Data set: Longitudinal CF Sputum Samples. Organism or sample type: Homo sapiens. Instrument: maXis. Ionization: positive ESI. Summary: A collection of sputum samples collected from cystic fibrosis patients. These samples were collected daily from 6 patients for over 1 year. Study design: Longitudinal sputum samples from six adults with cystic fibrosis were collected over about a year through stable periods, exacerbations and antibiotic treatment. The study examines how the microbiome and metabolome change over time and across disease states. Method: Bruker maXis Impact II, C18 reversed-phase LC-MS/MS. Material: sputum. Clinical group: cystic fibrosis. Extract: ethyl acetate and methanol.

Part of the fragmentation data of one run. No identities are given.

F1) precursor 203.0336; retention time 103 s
large, over 20% at m/z 162.0090 180.0178.
small, up to 20% at m/z 84.9586 105.0665 120.9819 143.9777 143.9971 151.9805 152.0201 160.9816 162.1660 175.0401 176.9732 178.9795 179.9775 181.0121 185.0244 194.9830 197.9882.

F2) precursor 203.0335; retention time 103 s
large, over 20% at m/z 162.0063 180.0189.
small, up to 20% at m/z 82.9394 84.9586 116.9474 116.9786 117.0580 124.9713 129.0553 132.9800 135.9712 143.9931 145.0508 149.0973 159.9641 161.0954 161.9732 163.9927 170.0960 178.9857 181.0139 181.9585 182.0349 186.9549 191.0641 193.0169 194.9814.

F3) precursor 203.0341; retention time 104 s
large, over 20% at m/z 143.9976 162.0078 180.0172.
small, up to 20% at m/z 84.9506 84.9584 99.0836 101.0562 123.1138 127.0377 129.0819 131.9950 137.0646 142.9574 143.9543 147.9401 156.0795 158.9831 163.0040 166.0249 176.9730 183.9618 186.1166 191.0640 194.9815.

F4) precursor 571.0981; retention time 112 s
large, over 20% at m/z 301.0732.
small, up to 20% at m/z 293.0125 294.0128 302.0725 303.0670.

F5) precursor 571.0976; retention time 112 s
large, over 20% at m/z 293.0109 301.0730.
small, up to 20% at m/z 279.0920 294.0155 295.0057 302.0776 303.0726 311.0230.

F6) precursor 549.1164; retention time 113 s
large, over 20% at m/z 279.0908.
small, up to 20% at m/z 124.0856 156.0111 186.0314 204.0412 205.0487 280.0942 281.0915.

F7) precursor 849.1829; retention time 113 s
large, over 20% at m/z 301.0724.
small, up to 20% at m/z 293.0120 302.0742 303.0740 571.0964 572.0964 579.1545 580.1616.

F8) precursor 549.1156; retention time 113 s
large, over 20% at m/z 279.0911.
small, up to 20% at m/z 124.0864 156.0107 186.0331 204.0435 213.1105 280.0928 281.0866.

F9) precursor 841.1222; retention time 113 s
large, over 20% at m/z 293.0140 301.0734.
small, up to 20% at m/z 279.0911 294.0117 295.0121 302.0746 303.0695 311.0257 563.0339 571.0955 572.1000 573.1052.

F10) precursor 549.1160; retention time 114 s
large, over 20% at m/z 279.0902.
small, up to 20% at m/z 124.0868 156.0085 186.0350 204.0436 280.0942 281.0888.

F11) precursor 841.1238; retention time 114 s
large, over 20% at m/z 293.0137 301.0732 571.1001.
small, up to 20% at m/z 279.0905 294.0149 295.0067 302.0761 303.0641 311.0244 563.0317 572.0983 573.0999.

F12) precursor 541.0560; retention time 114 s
large, over 20% at m/z 156.0117 271.0312.
small, up to 20% at m/z 157.0151 158.0061 261.1092 272.0349 273.0265.

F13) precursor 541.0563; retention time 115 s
large, over 20% at m/z 156.0107 271.0318.
small, up to 20% at m/z 92.0478 108.0454 270.9722 272.0344 273.0276 301.0735 452.0085.

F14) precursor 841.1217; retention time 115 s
large, over 20% at m/z 293.0146 301.0726.
small, up to 20% at m/z 226.0260 279.0952 294.0164 295.0153 302.0764 303.0682 563.0101 563.0449 571.1042 572.1023 573.0964.

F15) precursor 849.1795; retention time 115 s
large, over 20% at m/z 301.0716.
small, up to 20% at m/z 226.1470 271.0373 279.0800 280.0974 293.0097 301.0270 302.0802 303.0696 308.9836 523.9503 534.9819 539.8286 540.9625 552.3912 552.7663 566.8818 571.0762 579.1564 580.1335 584.8953 613.7672 614.8702 621.8802 639.0208 644.3300 665.0198 668.0444 675.9638 688.9732 724.3474 740.2411 776.0469 807.9873 846.8273 846.9319.

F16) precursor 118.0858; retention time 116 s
large, over 20% at m/z 118.0850.
small, up to 20% at m/z 75.0549 85.9469 97.0277 99.0435 106.0326 114.9819.

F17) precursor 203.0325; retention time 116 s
large, over 20% at m/z 162.0064 179.9844 180.0183.
small, up to 20% at m/z 84.9587 117.0655 126.0167 128.9520 133.0978 133.9772 135.0498 139.0559 143.9921 161.0968 161.9100 162.1036 167.1050 177.0209 181.0298 185.0242 186.1040.

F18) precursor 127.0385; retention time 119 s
large, over 20% at m/z 84.9591 99.0439 127.0368.
small, up to 20% at m/z 86.0582 88.0235 102.9698 105.0131 109.0295 112.0326.

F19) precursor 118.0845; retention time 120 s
large, over 20% at m/z 118.0852.
small, up to 20% at m/z 97.0268 99.0424 106.0335 108.1203.

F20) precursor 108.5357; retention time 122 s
large, over 20% at m/z 96.0066 106.0331.
small, up to 20% at m/z 95.0099.

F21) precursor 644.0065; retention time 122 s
large, over 20% at m/z 644.0121.
small, up to 20% at m/z 248.8591 324.0469 367.9391 373.9171 422.8653 432.7985 447.8930 451.4945 465.1050 468.8801 477.0814 498.5523 507.8631 558.9186 566.8484 569.0470 583.0181 583.0518 584.7504 585.8881 594.8098 597.2729 642.3878.

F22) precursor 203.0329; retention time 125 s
large, over 20% at m/z 84.9592 162.0084 180.0169.
small, up to 20% at m/z 78.0512 82.9446 116.9865 117.0504 122.9750 126.1236 127.0742 134.0134 138.9693 141.0934 143.9370 143.9823 143.9975 149.0960 157.0437 158.9977 162.9989 164.2151 167.1073 179.9764 181.0125 186.9689 192.9876 193.0460 198.0237.

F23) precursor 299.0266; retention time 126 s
large, over 20% at m/z 184.0043 299.0301.
small, up to 20% at m/z 97.1016 116.0258 136.0393 148.0469 149.0498 171.1026 180.0141 185.0103 195.1009 197.0077 198.9908 210.9409 221.0530 226.9574 230.0366 238.1479 238.9865 240.2929 242.9438 255.1588 263.2324 277.0306 279.0175 281.1777 281.2367 295.0421 297.2448.

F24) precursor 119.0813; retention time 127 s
large, over 20% at m/z 95.0339 106.0362 119.0845.
small, up to 20% at m/z 96.9922 102.0525 111.9681.

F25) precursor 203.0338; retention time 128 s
large, over 20% at m/z 84.9594 144.0016 162.0057 180.0188.
small, up to 20% at m/z 117.0524 131.9718 138.0526 141.9752 156.9775 158.0140 160.9666 161.9634 162.0567 163.0494 163.9633 168.0221 169.1084 175.9849 176.0208 177.0101 184.0665 196.0024 200.0176.

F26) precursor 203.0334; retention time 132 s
large, over 20% at m/z 143.9963 162.0076.
small, up to 20% at m/z 84.9498 85.0262 97.9906 153.0566 156.9722 160.0752 161.0987 161.9194 171.9499 174.9906 179.9744 180.0172 181.0061 184.0782 184.9954 185.0203 185.1620 185.2277 187.0901 197.0097.

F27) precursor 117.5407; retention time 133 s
large, over 20% at m/z 75.0532 97.0284 106.0354 113.9620.

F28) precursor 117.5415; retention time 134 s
large, over 20% at m/z 75.0558 90.9473 99.0438 106.0298 114.0052.

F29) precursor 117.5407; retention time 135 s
large, over 20% at m/z 75.0549 98.9876 99.0863 100.0160 104.9959 105.0132 106.0258 116.0055.
small, up to 20% at m/z 99.0755.

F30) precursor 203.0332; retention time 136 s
large, over 20% at m/z 143.9954 162.0063 180.0150.
small, up to 20% at m/z 74.9300 84.9618 109.0649 117.0531 127.0736 133.9711 144.9909 145.9841 148.9638 159.0000 161.8277 162.0623 162.9961 163.1394 163.9352 164.0041 167.0330 167.1042 169.1673 174.0458 176.9682 177.0347 178.9751 179.9784 180.9897 192.0307 192.9942 193.0555 197.9942 199.0060.

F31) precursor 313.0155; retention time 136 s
large, over 20% at m/z 184.0073 313.0191.
small, up to 20% at m/z 93.0340 114.0539 120.0410 139.0600 148.0513 148.8970 152.9687 165.0694 173.0139 183.0101 185.0038 205.9788 211.0105 230.9964 247.0825 264.9212 269.9883 271.0277 271.2562 271.8642 310.1088 310.8964.

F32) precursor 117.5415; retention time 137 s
large, over 20% at m/z 75.0571 96.0108 97.0365 104.0336 105.0257 106.0309 113.9535.

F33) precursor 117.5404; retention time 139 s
large, over 20% at m/z 75.0578 94.5112 97.1905 99.0419 107.5172.

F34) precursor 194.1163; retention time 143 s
large, over 20% at m/z 194.1184.
small, up to 20% at m/z 82.0291 107.0119 135.0440 136.0369 151.0730 151.9799 153.0342 166.0375 170.9820 175.0373 175.0559 188.9685.

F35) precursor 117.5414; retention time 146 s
large, over 20% at m/z 75.0531 89.0602 96.0083 99.0430 104.0892.

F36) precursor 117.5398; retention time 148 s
large, over 20% at m/z 75.0553 76.0375 76.9301 96.0108 97.0264 105.0127.

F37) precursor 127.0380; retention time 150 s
large, over 20% at m/z 127.0366.
small, up to 20% at m/z 81.0314 82.0244 84.9505 109.0285 110.0284 112.0340.

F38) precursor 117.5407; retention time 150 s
large, over 20% at m/z 75.0532 103.0126.

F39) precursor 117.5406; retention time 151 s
large, over 20% at m/z 75.0516 76.0405 96.0097 104.0348.

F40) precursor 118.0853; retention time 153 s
large, over 20% at m/z 97.0283 118.0850.
small, up to 20% at m/z 75.0550 91.0476 99.0435 106.0355.
